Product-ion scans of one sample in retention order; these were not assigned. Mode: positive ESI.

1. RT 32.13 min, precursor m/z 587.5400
569.566 100
370.198 32
570.559 27
447.382 21
531.386 19
311.313 19
375.185 18
578.570 16
306.171 15
581.360 14
513.330 12
552.627 12
431.332 12
376.272 9
308.130 8
440.045 8
558.534 8
524.331 8
543.427 7
495.213 7
544.258 7
327.249 6
489.351 6
453.469 6
445.488 6
438.129 6
565.367 5
579.605 5
516.931 5
219.103 5
551.535 5
381.264 5
442.057 5
268.276 5
429.018 4
423.339 4

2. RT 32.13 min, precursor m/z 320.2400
264.053 100
318.214 36
263.050 27
109.102 7
95.087 5
191.181 5
101.866 4

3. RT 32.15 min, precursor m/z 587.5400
569.425 100
570.402 40
446.387 34
370.248 24
375.238 23
531.303 19
552.452 12
306.312 12
559.544 12
292.225 10
432.773 10
509.656 9
448.127 9
331.313 9
376.267 8
577.987 8
305.277 8
551.427 8
553.491 7
576.013 7
478.160 7
572.854 7
558.432 6
573.896 6
311.318 6
312.198 6
545.507 6
555.906 6
319.306 6
499.606 5
537.469 5
457.385 5
325.982 5
530.538 5
449.119 5
527.571 5

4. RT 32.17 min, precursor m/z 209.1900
191.138 100
135.099 13
111.090 11
109.078 8
97.057 7
149.141 6
121.131 6
125.131 5

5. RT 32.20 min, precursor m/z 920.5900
639.437 100
638.323 69
637.322 24

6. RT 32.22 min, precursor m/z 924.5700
643.379 100
906.411 8
880.578 7
288.331 7
907.738 6
853.234 5

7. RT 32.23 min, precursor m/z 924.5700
643.339 100
906.629 13
915.748 8
614.660 7
288.273 6
687.437 5
889.681 4
507.344 4

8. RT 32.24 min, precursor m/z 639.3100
583.255 100
639.318 39
582.251 21
527.192 18
526.189 7
394.094 4

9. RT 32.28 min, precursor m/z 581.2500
581.249 100
525.186 56
393.091 18
337.027 7
469.123 7

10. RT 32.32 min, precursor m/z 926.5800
908.628 100
616.760 80
911.642 74
870.436 61
645.538 60
439.447 59
636.525 47
882.723 42
804.653 41
495.437 39
905.063 35
907.245 33
718.453 31
568.604 30
891.700 30
741.470 29
425.357 29
813.110 27
866.630 26
894.762 26
739.908 25
511.523 23
465.469 23
646.896 22
552.220 20
341.023 19
485.298 19
643.583 18
885.547 18
827.533 18
621.647 15
635.403 15
813.981 15
648.478 15
344.082 14
644.735 14

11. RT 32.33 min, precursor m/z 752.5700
117.092 100
175.134 62
115.077 44
233.176 34
157.124 26
471.275 22
99.082 21
562.256 18
108.087 17
470.775 16
291.220 13
147.119 13
367.273 9
309.228 6
101.098 6
483.361 5
361.277 4
137.108 4

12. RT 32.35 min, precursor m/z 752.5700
611.645 100
735.569 14
233.119 14
562.238 13
291.109 11
590.051 10
349.256 10
407.303 9
502.905 9
357.758 9
612.436 9
619.116 8
175.029 7
444.807 7
531.900 7
734.613 7
328.808 7
465.382 6
471.133 6
560.916 6
473.944 5
425.314 5
386.699 5
563.310 5
416.107 4
389.348 4

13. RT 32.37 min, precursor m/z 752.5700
611.706 100
233.077 17
735.625 16
407.271 14
562.306 14
531.932 13
415.929 12
502.889 12
612.556 11
299.835 11
473.908 10
291.229 10
696.482 9
175.079 9
349.149 9
561.055 8
444.854 8
357.766 8
465.330 8
386.841 7
589.879 7
563.400 6
734.647 5
648.169 5
320.162 5
471.351 4
556.609 4

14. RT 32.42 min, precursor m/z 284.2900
249.251 100
267.262 94
98.105 27
112.121 21
97.102 21
129.112 19
115.095 19
95.086 19
136.122 18
247.243 18
114.092 17
111.118 14
143.128 14
96.090 12
165.157 12
164.153 11
150.137 11
101.080 11
100.077 10
124.122 10
157.144 10
109.103 9
111.082 9
135.118 9
149.133 9
126.101 9
128.108 8
112.085 8
121.103 8
140.117 8
137.125 7
214.211 7
122.106 7
151.141 7
179.173 7
282.279 7

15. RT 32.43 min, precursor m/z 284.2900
267.275 100
249.298 52
266.296 12
248.294 7
247.244 6

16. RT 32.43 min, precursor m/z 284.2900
267.215 100
249.231 43
266.231 13
248.151 7
247.198 7

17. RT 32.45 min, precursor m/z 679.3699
661.628 100
398.225 51
662.620 50
670.441 30
621.210 22
643.595 20
623.405 17
493.204 17
336.257 16
491.411 16
534.503 15
647.422 14
378.450 14
633.254 13
550.291 13
365.274 12
533.531 11
607.591 10
335.214 10
531.570 10
184.100 9
552.070 9
337.287 9
486.464 9
581.876 8
651.706 8
177.065 8
398.907 8
379.373 7
641.541 7
589.333 7
489.457 7
494.209 7
397.323 7
396.372 6
561.405 6

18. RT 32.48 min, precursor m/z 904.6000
605.652 100
887.682 66
623.397 44
886.813 37
633.571 29
433.768 25
603.930 22
860.684 19
621.407 17
883.297 16
777.255 15
622.299 15
848.048 14
288.219 14
488.367 12
547.686 12
650.612 11
868.900 11
619.596 10
566.403 9
644.605 9
816.496 8
675.757 8
812.462 8
696.827 7
577.558 7
695.454 7
720.435 7
826.775 6
627.584 6
840.566 6
689.942 6
416.384 5
772.630 5
409.253 5
340.232 5

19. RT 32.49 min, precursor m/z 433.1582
433.159 100
245.000 25
377.095 15
147.118 14
321.032 10
223.054 4
215.145 4
279.117 3
98.985 2
189.166 2
163.017 2
161.134 2
226.989 2
271.209 1
159.082 1
151.017 1
133.103 1

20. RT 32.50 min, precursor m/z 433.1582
377.072 100
335.125 39
320.997 29
279.067 25
415.370 9
245.009 9
215.102 9
271.164 7
223.001 6
416.335 5

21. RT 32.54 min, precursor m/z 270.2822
252.254 100
158.107 99
253.198 44
215.214 18
216.215 17
172.189 14
233.128 10
186.217 9
196.911 8
163.153 8
228.131 8
171.066 7
214.154 6
184.144 6
86.019 6
182.140 5
226.283 5
116.109 5
130.132 4

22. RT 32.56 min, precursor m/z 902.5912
621.530 100
817.459 28
550.277 22
867.644 12
885.852 11
818.226 9
842.594 9
603.579 8
517.197 6
486.722 5

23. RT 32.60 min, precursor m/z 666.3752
621.317 100
509.190 38
565.254 17
335.181 11
279.117 8
271.209 6
453.127 6
433.159 4

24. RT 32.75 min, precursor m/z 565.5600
283.298 100
284.333 77
282.292 52
509.221 28
335.263 7
266.283 4

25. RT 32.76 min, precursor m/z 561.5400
280.313 100
282.317 40
544.607 35
543.549 20
526.594 17
263.164 13
525.812 8
505.334 8
527.701 4

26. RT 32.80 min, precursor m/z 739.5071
739.509 100
219.176 42
521.339 35
303.169 17
170.058 13
311.297 2

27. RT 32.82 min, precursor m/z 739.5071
521.339 100
219.113 28
303.114 15
721.510 6

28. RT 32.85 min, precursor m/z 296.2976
279.227 100
247.245 67
265.260 56
240.247 29
184.161 28
226.240 27
142.120 27
212.193 26
278.282 24
198.196 24
156.162 22
170.133 21
128.056 20
261.249 15
114.095 10
149.122 9
254.284 7
251.292 6
163.141 6
111.095 5
151.095 5
165.193 5
243.219 5
137.096 5
135.149 5
177.159 4

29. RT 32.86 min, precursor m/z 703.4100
184.075 100
311.298 46
133.087 20
191.145 13
402.216 9
403.217 8
177.114 6

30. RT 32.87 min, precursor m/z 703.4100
686.421 100
630.351 42
694.964 30
311.254 30
685.734 24
184.002 20
544.361 13
191.117 11
647.442 9
403.295 8
402.274 7
574.253 6
600.257 6
629.389 6
401.262 5
452.212 4

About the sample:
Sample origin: Mus musculus
Instrument: LTQ Orbitrap Velos
Preparation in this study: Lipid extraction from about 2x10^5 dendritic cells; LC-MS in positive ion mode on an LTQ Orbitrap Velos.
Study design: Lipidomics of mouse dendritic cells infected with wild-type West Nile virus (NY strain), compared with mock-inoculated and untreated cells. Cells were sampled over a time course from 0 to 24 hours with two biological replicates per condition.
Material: dendritic cells
Method: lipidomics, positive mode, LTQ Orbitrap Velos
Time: 0 h
Treatment: untreated
Study: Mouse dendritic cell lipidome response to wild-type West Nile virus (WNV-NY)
